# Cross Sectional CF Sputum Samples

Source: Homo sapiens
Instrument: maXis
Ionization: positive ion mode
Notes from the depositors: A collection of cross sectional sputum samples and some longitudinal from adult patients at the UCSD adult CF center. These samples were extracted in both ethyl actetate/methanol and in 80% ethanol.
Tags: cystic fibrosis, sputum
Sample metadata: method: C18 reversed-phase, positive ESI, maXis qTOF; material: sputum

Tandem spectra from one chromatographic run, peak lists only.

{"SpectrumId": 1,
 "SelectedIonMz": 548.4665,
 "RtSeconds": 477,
 "mzs": [88.0746, 101.9836, 133.0647, 134.0157, 167.0383, 207.1359, 219.1747, 220.1777, 270.2783, 271.2798, 285.2469, 288.2901, 305.2018, 548.4660],
 "intensities": [14, 15, 12, 13, 14, 15, 100, 30, 72, 41, 13, 17, 21, 96]}

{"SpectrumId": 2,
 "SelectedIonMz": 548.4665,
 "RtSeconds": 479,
 "mzs": [106.0874, 119.0884, 132.9827, 144.8134, 184.0751, 219.1725, 220.1754, 270.2803, 271.2766, 271.3156, 272.2737, 288.2801, 371.3253, 548.4660],
 "intensities": [13, 11, 15, 16, 12, 60, 20, 100, 20, 14, 14, 12, 12, 87]}

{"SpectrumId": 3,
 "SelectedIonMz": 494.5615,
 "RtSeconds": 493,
 "mzs": [80.9447, 95.0840, 161.1281, 167.0404, 168.0326, 168.0476, 184.0743, 184.8795, 242.2874, 277.1198, 322.3470, 340.3583, 425.3811, 494.5654],
 "intensities": [13, 12, 12, 12, 19, 14, 12, 12, 12, 14, 13, 13, 15, 100]}

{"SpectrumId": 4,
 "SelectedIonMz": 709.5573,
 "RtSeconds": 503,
 "mzs": [172.2056, 184.0725, 313.6636, 349.2098, 350.2143, 353.0826, 353.2657, 354.2681, 355.2663, 379.2813, 380.2842, 381.2870, 382.2891, 652.4623],
 "intensities": [2, 22, 2, 7, 5, 2, 100, 23, 5, 100, 18, 5, 3, 5]}

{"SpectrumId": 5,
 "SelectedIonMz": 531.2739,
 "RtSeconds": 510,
 "mzs": [78.0462, 85.0273, 103.0585, 119.0840, 119.1098, 123.0779, 123.1176, 125.9772, 129.1723, 133.0638, 135.0764, 184.0808, 485.3358, 493.1979],
 "intensities": [13, 17, 14, 100, 18, 14, 17, 13, 13, 45, 15, 17, 13, 15]}

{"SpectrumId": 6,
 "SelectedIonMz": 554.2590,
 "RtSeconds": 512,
 "mzs": [80.9472, 119.0860, 133.0671, 137.0640, 157.0614, 199.0791, 233.0057, 244.1480, 285.0994, 286.1191, 337.1162, 419.1766, 420.1960, 554.2579],
 "intensities": [14, 20, 13, 12, 13, 12, 12, 13, 14, 13, 13, 23, 25, 100]}

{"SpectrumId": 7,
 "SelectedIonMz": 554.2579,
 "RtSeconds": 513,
 "mzs": [82.9487, 101.0943, 102.0720, 109.1020, 131.0613, 195.0661, 204.0604, 210.0848, 233.0816, 239.1388, 285.1061, 419.1862, 421.1771, 554.2573],
 "intensities": [24, 23, 26, 22, 21, 21, 23, 24, 24, 27, 35, 48, 24, 100]}

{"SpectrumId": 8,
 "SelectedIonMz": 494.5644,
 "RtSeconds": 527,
 "mzs": [85.1115, 104.0090, 167.0483, 184.0748, 225.1167, 242.2810, 308.1136, 320.3175, 388.3473, 404.0396, 421.7637, 425.9218, 434.7426, 494.5650],
 "intensities": [6, 5, 5, 6, 6, 11, 6, 6, 5, 6, 5, 5, 6, 100]}

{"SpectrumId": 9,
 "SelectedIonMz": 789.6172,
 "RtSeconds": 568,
 "mzs": [116.1003, 184.0730, 185.0757, 605.5497, 606.5524, 725.5540, 726.5641, 729.4773, 733.5197, 734.5231, 785.5880, 786.6000, 787.6002, 789.6171],
 "intensities": [4, 100, 9, 12, 8, 13, 5, 5, 5, 4, 13, 14, 9, 13]}

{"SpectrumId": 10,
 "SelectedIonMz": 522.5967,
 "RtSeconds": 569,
 "mzs": [124.0856, 165.0863, 171.0938, 178.8958, 184.0696, 211.1261, 244.8441, 248.8450, 261.8940, 297.9317, 307.1602, 519.4125, 520.3553, 522.5948],
 "intensities": [11, 10, 9, 8, 9, 10, 8, 9, 9, 11, 9, 9, 9, 100]}

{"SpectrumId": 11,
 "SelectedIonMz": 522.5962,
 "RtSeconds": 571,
 "mzs": [84.0787, 151.1464, 175.1060, 255.2549, 264.2706, 270.2764, 327.2506, 368.8396, 381.3281, 382.3193, 465.2378, 466.1761, 520.5724, 522.5913],
 "intensities": [14, 13, 13, 16, 12, 13, 13, 13, 22, 12, 25, 14, 14, 100]}

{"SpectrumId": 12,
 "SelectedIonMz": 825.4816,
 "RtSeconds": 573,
 "mzs": [90.9830, 184.0724, 185.0759, 305.9840, 306.9803, 666.4777, 708.4869, 762.5232, 766.5435, 768.5120, 769.4918, 783.2823, 825.4734, 825.4819],
 "intensities": [7, 100, 8, 37, 13, 6, 6, 7, 7, 11, 9, 8, 11, 13]}

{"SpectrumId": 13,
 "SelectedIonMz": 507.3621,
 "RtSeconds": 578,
 "mzs": [169.0689, 177.1107, 195.0991, 271.2639, 282.2769, 315.2678, 325.9064, 424.2377, 426.1971, 431.3095, 466.5102, 492.5266, 504.5105, 507.3679],
 "intensities": [33, 37, 42, 37, 33, 34, 41, 42, 34, 38, 41, 34, 46, 100]}

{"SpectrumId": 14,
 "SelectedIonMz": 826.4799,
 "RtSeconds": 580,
 "mzs": [104.1064, 184.0708, 185.0756, 206.0467, 305.9793, 306.9786, 323.9464, 337.1887, 664.4476, 666.4765, 768.4883, 769.4843, 824.6514, 826.4787],
 "intensities": [12, 100, 16, 15, 82, 30, 11, 12, 11, 16, 15, 24, 15, 21]}

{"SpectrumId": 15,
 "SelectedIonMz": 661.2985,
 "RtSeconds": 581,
 "mzs": [133.0679, 184.0733, 255.0194, 268.1231, 269.1462, 357.2599, 453.1252, 553.5821, 599.4204, 621.3081, 643.2874, 644.3001, 658.4398, 659.4582],
 "intensities": [15, 22, 14, 14, 15, 16, 16, 16, 17, 28, 100, 70, 15, 21]}

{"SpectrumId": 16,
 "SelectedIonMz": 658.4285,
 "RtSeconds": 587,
 "mzs": [124.0848, 184.0717, 229.1170, 246.1461, 247.1462, 256.1300, 274.1451, 292.1535, 310.1609, 311.1694, 486.2898, 546.3032, 598.4114, 658.4267],
 "intensities": [25, 42, 19, 47, 19, 21, 27, 40, 18, 21, 20, 20, 19, 100]}

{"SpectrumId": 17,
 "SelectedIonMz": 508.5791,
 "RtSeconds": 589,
 "mzs": [85.1012, 97.1008, 139.0841, 167.0406, 176.0671, 184.8879, 195.0018, 249.1143, 254.2929, 256.3100, 336.9549, 340.1628, 492.5661, 508.5760],
 "intensities": [11, 9, 10, 12, 9, 9, 10, 11, 9, 12, 9, 11, 9, 100]}

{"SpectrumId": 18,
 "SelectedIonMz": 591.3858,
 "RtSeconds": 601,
 "mzs": [82.9413, 167.0741, 193.0504, 195.0713, 213.0772, 216.9231, 253.9223, 310.3074, 310.3596, 343.7508, 479.2637, 481.2809, 507.6140, 591.3867],
 "intensities": [18, 16, 17, 17, 21, 17, 17, 30, 16, 18, 29, 18, 17, 100]}

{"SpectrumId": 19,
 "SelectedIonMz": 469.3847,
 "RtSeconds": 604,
 "mzs": [90.9714, 121.1008, 122.0236, 212.2306, 242.2470, 242.2904, 276.0287, 337.1739, 390.9412, 437.1668, 466.5001, 467.5428, 467.5686, 469.3856],
 "intensities": [8, 7, 8, 9, 7, 6, 8, 7, 7, 8, 8, 11, 8, 100]}

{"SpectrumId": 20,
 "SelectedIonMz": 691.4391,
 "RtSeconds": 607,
 "mzs": [177.0101, 233.0781, 251.0897, 269.1020, 308.1711, 464.2673, 519.2888, 631.4160, 632.5268, 633.4394, 688.4748, 688.5427, 689.4948, 691.4363],
 "intensities": [15, 19, 33, 31, 16, 14, 13, 22, 18, 12, 21, 14, 25, 100]}

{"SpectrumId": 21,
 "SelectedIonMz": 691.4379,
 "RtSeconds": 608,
 "mzs": [96.9227, 205.0812, 223.0914, 233.0792, 251.0933, 269.1016, 307.1599, 308.1395, 326.1682, 576.3588, 580.3047, 631.4206, 689.4971, 691.4324],
 "intensities": [12, 18, 32, 21, 30, 61, 16, 16, 18, 18, 22, 17, 17, 100]}

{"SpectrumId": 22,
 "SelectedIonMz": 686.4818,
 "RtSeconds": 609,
 "mzs": [80.9492, 125.0017, 183.2127, 205.0872, 215.0660, 223.0924, 225.2331, 251.0901, 269.0996, 270.1052, 279.1587, 308.1477, 325.1628, 346.1284],
 "intensities": [20, 23, 19, 30, 19, 27, 21, 92, 100, 31, 24, 61, 43, 22]}

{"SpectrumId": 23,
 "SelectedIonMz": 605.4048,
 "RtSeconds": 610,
 "mzs": [168.0365, 179.0657, 181.0851, 184.8848, 189.0517, 197.0822, 225.0761, 234.1141, 284.2938, 335.2093, 493.2857, 494.2719, 502.3203, 605.3977],
 "intensities": [15, 17, 14, 13, 14, 14, 20, 14, 13, 13, 15, 29, 14, 100]}

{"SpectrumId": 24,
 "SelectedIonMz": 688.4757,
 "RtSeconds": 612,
 "mzs": [161.0941, 205.0939, 216.9189, 251.0917, 262.1544, 269.1027, 271.9387, 297.1769, 308.1494, 325.1685, 500.3219, 628.4553, 631.4822, 688.4710],
 "intensities": [15, 27, 12, 52, 15, 31, 13, 12, 18, 23, 15, 18, 12, 100]}

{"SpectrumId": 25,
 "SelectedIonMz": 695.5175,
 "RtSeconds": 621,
 "mzs": [89.0558, 205.9809, 216.9220, 230.1731, 256.1282, 274.1433, 275.1469, 292.1590, 302.1324, 320.1463, 321.1487, 376.2097, 394.2218, 672.8915],
 "intensities": [16, 16, 15, 15, 14, 35, 18, 21, 35, 100, 45, 18, 26, 15]}

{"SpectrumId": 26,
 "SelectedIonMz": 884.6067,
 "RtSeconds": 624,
 "mzs": [184.0735, 227.2003, 304.9281, 379.9214, 407.2481, 422.8724, 585.5048, 585.7357, 666.4700, 769.4902, 770.0686, 777.4802, 814.5512, 884.6063],
 "intensities": [11, 16, 8, 8, 8, 9, 11, 8, 9, 9, 8, 8, 10, 100]}

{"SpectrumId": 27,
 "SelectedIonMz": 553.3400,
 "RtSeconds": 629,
 "mzs": [90.9789, 143.0458, 148.1258, 225.0480, 267.1181, 269.2407, 296.9002, 441.2131, 442.2145, 497.2776, 498.2807, 499.2778, 550.6219, 551.6442],
 "intensities": [10, 9, 9, 9, 10, 9, 9, 25, 11, 100, 33, 12, 22, 12]}

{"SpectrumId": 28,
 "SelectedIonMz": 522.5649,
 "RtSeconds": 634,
 "mzs": [87.9764, 89.0800, 102.0944, 124.9978, 168.0475, 184.8849, 270.2801, 270.3154, 284.2953, 286.9929, 312.3322, 365.2110, 520.5874, 522.5659],
 "intensities": [7, 8, 8, 8, 7, 10, 29, 7, 7, 7, 7, 7, 12, 100]}

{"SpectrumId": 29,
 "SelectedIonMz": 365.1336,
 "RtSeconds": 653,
 "mzs": [106.0812, 135.0049, 162.0532, 177.0950, 228.9993, 240.1318, 240.7708, 252.0445, 264.1477, 274.1136, 275.8674, 307.1743, 350.1423, 350.2092],
 "intensities": [75, 60, 89, 75, 60, 100, 87, 65, 58, 60, 84, 69, 65, 89]}

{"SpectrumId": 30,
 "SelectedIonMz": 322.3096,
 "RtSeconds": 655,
 "mzs": [97.0514, 110.0585, 124.0856, 146.0911, 152.1061, 166.1248, 185.8810, 195.1519, 222.1916, 224.1010, 258.2904, 262.1168, 307.1566, 322.3098],
 "intensities": [11, 20, 9, 9, 9, 10, 11, 12, 10, 9, 10, 10, 9, 100]}

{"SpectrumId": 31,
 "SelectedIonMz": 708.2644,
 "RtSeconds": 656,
 "mzs": [184.0748, 264.9979, 433.1195, 495.2573, 608.3886, 667.2324, 668.2423, 669.2290, 670.2296, 671.2161, 685.2465, 687.2466, 706.4230, 708.2618],
 "intensities": [8, 7, 8, 8, 9, 100, 31, 46, 18, 10, 9, 9, 6, 6]}

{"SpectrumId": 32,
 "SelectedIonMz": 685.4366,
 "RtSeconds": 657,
 "mzs": [90.9790, 109.1018, 162.9982, 188.0608, 216.9251, 262.0126, 298.0204, 341.1754, 359.1486, 399.1714, 405.0031, 412.8419, 438.0524, 685.4339],
 "intensities": [12, 11, 11, 12, 12, 12, 10, 12, 13, 12, 11, 12, 12, 100]}

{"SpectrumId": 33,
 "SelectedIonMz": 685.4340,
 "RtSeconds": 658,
 "mzs": [80.9493, 119.0880, 152.0911, 233.0813, 234.0291, 256.9566, 278.9165, 332.0614, 365.9357, 410.2654, 471.1893, 505.3013, 665.4730, 685.4312],
 "intensities": [9, 8, 8, 13, 10, 7, 7, 7, 8, 8, 8, 7, 9, 100]}

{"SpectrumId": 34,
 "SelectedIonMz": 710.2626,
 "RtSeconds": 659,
 "mzs": [270.9773, 279.1091, 433.1142, 551.3272, 607.3890, 608.3953, 653.1790, 663.4392, 667.2369, 668.2441, 669.2291, 670.2394, 685.2466, 687.2361],
 "intensities": [10, 11, 17, 17, 11, 11, 13, 15, 100, 17, 48, 18, 18, 16]}

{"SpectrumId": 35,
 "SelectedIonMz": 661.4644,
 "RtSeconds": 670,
 "mzs": [176.0705, 197.0778, 226.0746, 226.9554, 236.0231, 254.2750, 437.2071, 477.2950, 549.3376, 550.3333, 658.5060, 659.4182, 659.5065, 661.4603],
 "intensities": [11, 16, 11, 13, 10, 9, 10, 9, 23, 10, 10, 9, 10, 100]}

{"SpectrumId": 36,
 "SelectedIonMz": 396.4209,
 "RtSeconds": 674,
 "mzs": [90.9830, 167.1336, 200.1380, 207.1019, 226.9452, 231.9723, 244.1077, 263.9897, 284.2964, 284.8210, 289.0910, 327.0818, 394.4050, 396.4200],
 "intensities": [8, 8, 7, 7, 12, 7, 8, 8, 9, 7, 7, 7, 12, 100]}

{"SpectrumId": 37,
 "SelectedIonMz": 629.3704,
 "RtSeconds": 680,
 "mzs": [87.0426, 147.9978, 162.9958, 184.8860, 226.0574, 231.9384, 243.9395, 256.8214, 295.8933, 298.9789, 337.1036, 354.9044, 497.2652, 629.3695],
 "intensities": [15, 16, 15, 15, 15, 14, 19, 15, 17, 14, 15, 15, 18, 100]}

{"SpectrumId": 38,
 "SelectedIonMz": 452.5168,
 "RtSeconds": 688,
 "mzs": [85.0987, 88.9802, 90.9753, 104.0070, 124.0899, 133.0669, 160.0298, 176.0595, 201.2387, 215.2708, 216.9161, 239.0216, 352.3997, 452.5160],
 "intensities": [11, 11, 12, 10, 10, 20, 14, 12, 12, 10, 12, 11, 11, 100]}

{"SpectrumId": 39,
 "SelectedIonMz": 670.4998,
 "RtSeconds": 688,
 "mzs": [166.0997, 216.9246, 221.9187, 226.9457, 240.9893, 277.1229, 278.1365, 295.1275, 298.0306, 311.2881, 558.3757, 603.2676, 644.6984, 670.5013],
 "intensities": [18, 20, 14, 13, 15, 12, 14, 14, 13, 15, 44, 16, 14, 100]}

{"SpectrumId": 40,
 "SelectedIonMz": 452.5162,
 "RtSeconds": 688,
 "mzs": [89.0589, 123.0799, 160.0297, 190.0506, 195.0961, 195.9718, 235.1066, 242.2779, 243.2939, 254.2928, 269.2867, 322.1452, 347.1275, 452.5163],
 "intensities": [7, 8, 9, 7, 8, 8, 9, 10, 8, 8, 7, 8, 10, 100]}

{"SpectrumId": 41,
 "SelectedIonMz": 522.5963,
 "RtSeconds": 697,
 "mzs": [80.9473, 87.9797, 90.9742, 133.0850, 135.0014, 152.9525, 158.9642, 260.0853, 271.0408, 430.1824, 492.7949, 520.5489, 520.5785, 522.5921],
 "intensities": [12, 8, 9, 9, 9, 8, 9, 8, 9, 9, 9, 8, 9, 100]}

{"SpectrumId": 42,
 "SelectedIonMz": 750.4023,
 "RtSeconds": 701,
 "mzs": [120.9673, 184.0718, 219.9152, 292.7856, 361.2741, 380.0977, 385.0865, 609.5225, 709.3746, 709.4765, 710.3817, 711.3788, 712.3855, 713.3837],
 "intensities": [8, 15, 9, 9, 13, 9, 9, 9, 100, 10, 45, 71, 30, 15]}

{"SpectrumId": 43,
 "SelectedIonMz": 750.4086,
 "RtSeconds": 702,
 "mzs": [115.1128, 160.0601, 163.0003, 219.7567, 361.2760, 390.2739, 704.4644, 709.3776, 709.4860, 710.3843, 711.3755, 711.5078, 712.3833, 713.3909],
 "intensities": [6, 6, 6, 6, 9, 8, 6, 100, 6, 20, 36, 6, 8, 8]}

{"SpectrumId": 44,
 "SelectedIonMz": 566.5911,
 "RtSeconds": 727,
 "mzs": [135.0023, 162.0453, 195.9700, 206.8906, 226.9507, 281.3016, 282.2769, 283.2831, 299.2981, 310.3078, 311.3144, 312.3217, 327.3397, 328.3403],
 "intensities": [17, 18, 14, 17, 17, 17, 100, 21, 13, 31, 17, 12, 13, 17]}

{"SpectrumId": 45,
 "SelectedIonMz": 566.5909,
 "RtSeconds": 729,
 "mzs": [62.9220, 90.9762, 158.9604, 162.0525, 176.0646, 226.9563, 281.2899, 282.2781, 283.2726, 299.3040, 309.3215, 310.3088, 327.3310, 520.5768],
 "intensities": [20, 19, 21, 31, 34, 21, 38, 96, 33, 26, 19, 100, 20, 31]}

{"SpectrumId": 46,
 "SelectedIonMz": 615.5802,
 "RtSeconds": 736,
 "mzs": [149.0436, 167.0573, 168.0567, 239.0914, 285.0132, 287.0107, 299.0603, 300.0653, 355.0637, 356.0649, 357.0716, 420.9972, 421.9867, 615.5789],
 "intensities": [27, 28, 20, 41, 19, 22, 38, 20, 18, 31, 44, 21, 24, 100]}

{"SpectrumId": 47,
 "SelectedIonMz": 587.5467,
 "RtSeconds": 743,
 "mzs": [101.0764, 119.9990, 135.0028, 163.0076, 200.8559, 208.8938, 216.9209, 226.9454, 229.9603, 255.0457, 361.0020, 449.2419, 585.5369, 587.5506],
 "intensities": [10, 10, 15, 11, 10, 9, 13, 20, 10, 10, 10, 11, 11, 100]}

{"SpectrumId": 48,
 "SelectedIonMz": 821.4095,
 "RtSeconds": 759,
 "mzs": [155.1166, 158.1275, 160.0881, 163.1010, 184.0719, 270.9498, 342.0430, 409.0143, 603.6661, 685.4332, 686.4356, 686.5087, 687.4637, 688.4357],
 "intensities": [22, 29, 13, 21, 32, 16, 13, 12, 12, 100, 60, 18, 13, 16]}

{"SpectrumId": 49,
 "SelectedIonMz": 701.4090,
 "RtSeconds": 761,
 "mzs": [85.0971, 105.1151, 162.9961, 184.0734, 208.8908, 226.9491, 284.8947, 289.1754, 339.2865, 495.3242, 685.4394, 686.4326, 696.3315, 701.4066],
 "intensities": [11, 16, 13, 100, 11, 11, 12, 11, 13, 11, 39, 44, 12, 31]}

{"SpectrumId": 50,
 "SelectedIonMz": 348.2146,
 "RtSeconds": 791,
 "mzs": [83.0614, 107.0597, 108.0436, 124.0922, 125.0976, 148.1142, 165.1129, 206.1373, 207.1234, 229.1349, 230.1419, 231.1248, 248.1511, 249.1432],
 "intensities": [17, 17, 21, 18, 22, 17, 21, 100, 29, 17, 35, 19, 63, 19]}

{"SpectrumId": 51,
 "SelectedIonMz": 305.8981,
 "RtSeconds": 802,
 "mzs": [145.0525, 172.8598, 179.8781, 183.9023, 190.8645, 191.1074, 191.8611, 208.8813, 215.8078, 215.9005, 219.9009, 226.8918, 235.9178, 244.9061],
 "intensities": [14, 24, 24, 15, 35, 15, 14, 49, 15, 52, 14, 100, 16, 17]}
